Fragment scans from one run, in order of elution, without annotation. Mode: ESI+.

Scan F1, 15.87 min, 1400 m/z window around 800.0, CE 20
239.167 [999]

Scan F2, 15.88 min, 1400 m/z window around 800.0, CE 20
283.201 [999]

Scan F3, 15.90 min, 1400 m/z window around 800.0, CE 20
575.555 [999], 575.523 [294]

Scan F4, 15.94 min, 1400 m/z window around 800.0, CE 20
575.556 [999], 575.585 [474]

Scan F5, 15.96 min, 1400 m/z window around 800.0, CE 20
575.557 [999], 575.537 [628]

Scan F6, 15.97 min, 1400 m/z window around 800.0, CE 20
124.098 [999], 251.067 [853]

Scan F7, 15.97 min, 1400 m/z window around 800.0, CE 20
251.066 [999], 251.076 [471]

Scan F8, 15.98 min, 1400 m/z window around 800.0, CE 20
251.066 [999], 251.079 [916]

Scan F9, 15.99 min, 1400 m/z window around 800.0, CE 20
251.073 [999]

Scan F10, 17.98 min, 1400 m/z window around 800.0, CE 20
124.097 [999], 125.099 [75], 247.186 [63], 247.197 [43]

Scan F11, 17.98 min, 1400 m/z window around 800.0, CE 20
124.097 [999], 247.189 [86], 125.098 [65], 165.126 [38], 148.102 [34]

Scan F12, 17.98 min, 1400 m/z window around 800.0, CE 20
124.097 [999], 247.192 [82], 125.098 [59], 165.128 [41], 125.086 [32]

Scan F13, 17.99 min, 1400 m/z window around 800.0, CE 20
124.098 [999], 247.190 [120], 165.128 [54], 125.099 [53], 166.109 [35], 125.085 [31], 206.161 [31]

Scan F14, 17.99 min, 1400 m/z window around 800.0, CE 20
124.098 [999], 247.190 [122], 165.128 [76], 125.088 [51], 125.100 [39], 206.161 [33], 207.138 [32], 166.115 [32]

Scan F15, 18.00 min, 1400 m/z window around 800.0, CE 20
124.097 [999], 247.183 [158], 125.098 [66], 165.130 [65], 247.198 [60], 166.109 [48], 125.106 [44], 125.086 [42], 165.117 [36]

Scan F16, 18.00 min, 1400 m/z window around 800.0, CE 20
124.097 [999], 247.182 [170], 247.192 [142], 143.974 [110]

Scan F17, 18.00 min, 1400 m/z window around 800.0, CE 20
124.098 [999]

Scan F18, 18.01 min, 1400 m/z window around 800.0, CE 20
124.098 [999]

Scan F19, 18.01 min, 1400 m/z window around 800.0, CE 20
124.099 [999], 124.088 [472]

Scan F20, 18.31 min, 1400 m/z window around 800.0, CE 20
259.872 [999]

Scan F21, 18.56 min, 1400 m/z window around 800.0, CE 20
1119.803 [999]

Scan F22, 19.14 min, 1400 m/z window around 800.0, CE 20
1285.567 [999]

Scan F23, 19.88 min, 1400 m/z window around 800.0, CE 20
1199.843 [999]

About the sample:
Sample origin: Centella asiatica
Mass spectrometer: Waters Synapt-XS
Sample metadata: extract: methanol; method: HSS T3 C18 reversed phase, positive ESI, Synapt XS; treatment: white LED light; material: callus; callus colour: purple; chromatography: Reversed phase; ACQUITY UPLC HSS T3 (150 x 2.1mm,1.8um)
Study: Reprogramming the metabolome of Centella asiatica (L.) Urban callus: Profiling of newly synthesized cryptic anthocyanins triggered by LED light exposure
